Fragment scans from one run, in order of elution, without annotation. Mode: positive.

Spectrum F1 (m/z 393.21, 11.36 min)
89.042:43 116.053:783 172.116:999 204.088:243

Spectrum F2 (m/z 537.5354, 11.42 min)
281.295:324 282.279:999 299.305:237 537.536:85

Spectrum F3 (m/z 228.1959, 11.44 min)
79.054:42 81.070:313 83.086:376 93.039:41 93.070:92 95.086:999 97.065:51 97.101:268 109.101:581 111.080:57 116.952:174 117.960:99 118.967:122 119.085:223 119.975:347 121.101:44 123.117:57 129.091:44 133.102:189 134.962:64 135.117:52 137.096:53 145.954:96 149.133:44 151.148:94 163.965:342 163.977:45 175.148:750 187.098:65 193.158:356 211.170:152 228.196:190

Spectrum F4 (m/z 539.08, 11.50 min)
281.294:84 282.274:193 283.282:215 371.163:999

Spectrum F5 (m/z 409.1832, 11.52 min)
89.042:43 116.053:777 172.116:999 204.088:245

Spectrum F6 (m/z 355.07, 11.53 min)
91.057:845 184.889:77 268.978:144 285.009:999 303.019:44 355.070:802

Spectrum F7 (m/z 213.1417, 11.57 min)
129.048:183 131.027:50 145.043:267 147.022:19 179.100:54 195.131:168 197.110:90 213.142:999

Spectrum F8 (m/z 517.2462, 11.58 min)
294.148:95 317.129:60 322.144:149 343.181:41 347.176:133 379.202:65 387.207:999 417.217:145 449.243:47 453.194:156 485.221:80 517.246:124

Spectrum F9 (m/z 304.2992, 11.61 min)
91.054:390 101.071:33 212.237:227 304.300:999

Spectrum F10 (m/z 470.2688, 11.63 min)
80.948:155 90.977:62 91.927:49 101.853:33 107.967:160 129.987:44 265.887:41 265.963:36 270.886:32 292.133:220 306.149:36 371.160:48 422.212:62 437.233:38 440.223:53 450.983:36 452.255:40 462.037:37 470.269:999

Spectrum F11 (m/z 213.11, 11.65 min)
88.076:13 129.048:109 131.027:30 145.043:177 147.022:13 179.100:32 195.131:124 197.111:58 213.113:999

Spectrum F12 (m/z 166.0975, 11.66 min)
124.087:999 125.071:96 125.082:120 149.071:40 166.097:500

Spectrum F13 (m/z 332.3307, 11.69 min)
91.054:366 119.086:44 240.269:223 332.331:999

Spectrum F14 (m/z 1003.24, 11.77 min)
91.058:372 93.054:61 167.056:56 225.042:36 285.008:268 286.010:138 287.006:144 288.008:42 299.062:126 300.062:130 301.058:159 302.061:39 355.070:135 356.072:182 357.068:386 358.068:156 358.980:31 359.025:53 359.067:56 360.029:130 361.026:217 362.027:61 363.026:56 372.107:43 373.099:59 374.093:30 430.090:34 431.087:46 432.087:62 444.081:35 738.878:42 1003.246:999

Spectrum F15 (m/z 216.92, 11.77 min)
80.948:999 90.977:304 107.967:171

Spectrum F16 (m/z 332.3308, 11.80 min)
91.054:410 119.086:45 240.269:261 332.331:999

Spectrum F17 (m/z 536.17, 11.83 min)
91.057:83 149.045:187 167.056:260 223.064:45 225.043:49 239.095:81 281.051:129 283.030:62 299.061:999 344.977:160 359.029:89 415.037:137 503.107:46

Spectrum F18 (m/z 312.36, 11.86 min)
90.977:262 107.967:244 158.964:112 175.954:39 226.951:23 312.362:999

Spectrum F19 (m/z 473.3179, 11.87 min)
249.068:255 305.130:476 361.193:999 417.256:386 473.317:82

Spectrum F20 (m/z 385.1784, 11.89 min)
80.948:60 107.967:279 175.954:44 254.853:27 324.325:53 385.179:999

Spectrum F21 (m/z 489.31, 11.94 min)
80.948:285 90.977:379 158.964:217 216.923:298 226.952:307 265.062:550 321.125:557 377.188:999 433.250:342

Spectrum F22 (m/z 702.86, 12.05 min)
90.977:374 158.964:528 226.952:999 294.940:47 362.927:216 430.915:53

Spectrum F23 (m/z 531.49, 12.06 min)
90.977:140 140.081:6 158.964:101 226.952:96 522.730:7 531.487:999

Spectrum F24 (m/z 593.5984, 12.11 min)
309.326:306 310.310:999 327.337:199 593.597:84

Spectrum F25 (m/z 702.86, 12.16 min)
90.977:400 158.964:502 226.952:999 294.938:71 362.927:212 430.913:68

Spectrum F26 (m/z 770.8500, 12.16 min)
90.977:345 158.964:481 226.952:999 294.939:49 362.927:259 430.916:95

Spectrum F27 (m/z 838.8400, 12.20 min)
90.977:232 158.964:371 226.952:999 362.926:231 430.914:212

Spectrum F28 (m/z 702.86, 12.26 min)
90.977:344 158.964:480 226.952:999 294.938:43 362.927:224 430.913:47

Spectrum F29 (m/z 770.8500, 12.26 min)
90.977:304 158.964:427 226.952:999 294.938:42 362.927:248 430.914:104

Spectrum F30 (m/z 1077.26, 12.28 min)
91.057:369 91.924:55 91.929:59 93.054:48 98.132:51 226.952:70 285.008:102 287.007:128 299.061:120 301.060:95 356.069:87 357.068:224 358.067:56 359.028:104 360.027:64 361.022:63 362.028:66 820.273:61 884.261:60 917.253:78 1077.263:999

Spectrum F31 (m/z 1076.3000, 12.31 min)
90.977:53 91.057:999 91.981:47 93.054:48 149.044:79 167.056:282 168.056:64 225.043:229 226.953:72 227.042:52 235.123:48 239.096:55 285.010:553 286.011:288 287.008:398 299.062:436 300.061:281 301.058:356 355.070:431 356.071:484 357.069:654 358.069:84 359.027:397 360.029:327 361.028:420 366.284:60 372.102:59 429.089:102 431.089:99 433.087:54 447.350:69 567.784:49

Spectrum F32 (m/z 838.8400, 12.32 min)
90.977:284 158.964:492 226.952:999 294.939:53 362.926:229 430.913:239

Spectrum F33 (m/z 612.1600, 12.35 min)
91.058:118 223.064:270 225.043:241 281.051:107 283.032:64 285.009:146 297.082:148 299.061:999 355.070:470

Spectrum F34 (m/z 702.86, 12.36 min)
90.977:354 158.964:492 226.952:999 294.938:51 362.927:173 430.912:51

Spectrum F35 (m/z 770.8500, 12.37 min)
90.977:336 158.964:456 226.952:999 294.938:54 362.926:238 430.914:113

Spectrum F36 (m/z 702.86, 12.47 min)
90.977:344 158.964:467 226.952:999 294.939:50 362.927:207 430.913:51

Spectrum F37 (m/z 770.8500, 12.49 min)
90.977:311 158.964:478 226.952:999 362.926:211 430.914:112

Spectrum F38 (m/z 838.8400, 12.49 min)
90.977:240 158.964:360 226.952:999 294.938:42 362.927:233 430.914:196

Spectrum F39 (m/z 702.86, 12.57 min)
90.977:282 158.964:439 226.952:999 294.939:52 362.927:235 430.915:46

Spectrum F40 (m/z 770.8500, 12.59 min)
90.977:339 158.964:469 226.952:999 294.938:41 362.927:228 430.914:122

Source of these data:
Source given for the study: environmental samples
Instrument: Q Exactive
Setting: coral reef
Material: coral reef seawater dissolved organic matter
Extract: PPL solid phase extraction
Title: Coral Reef DOM - HRAMP
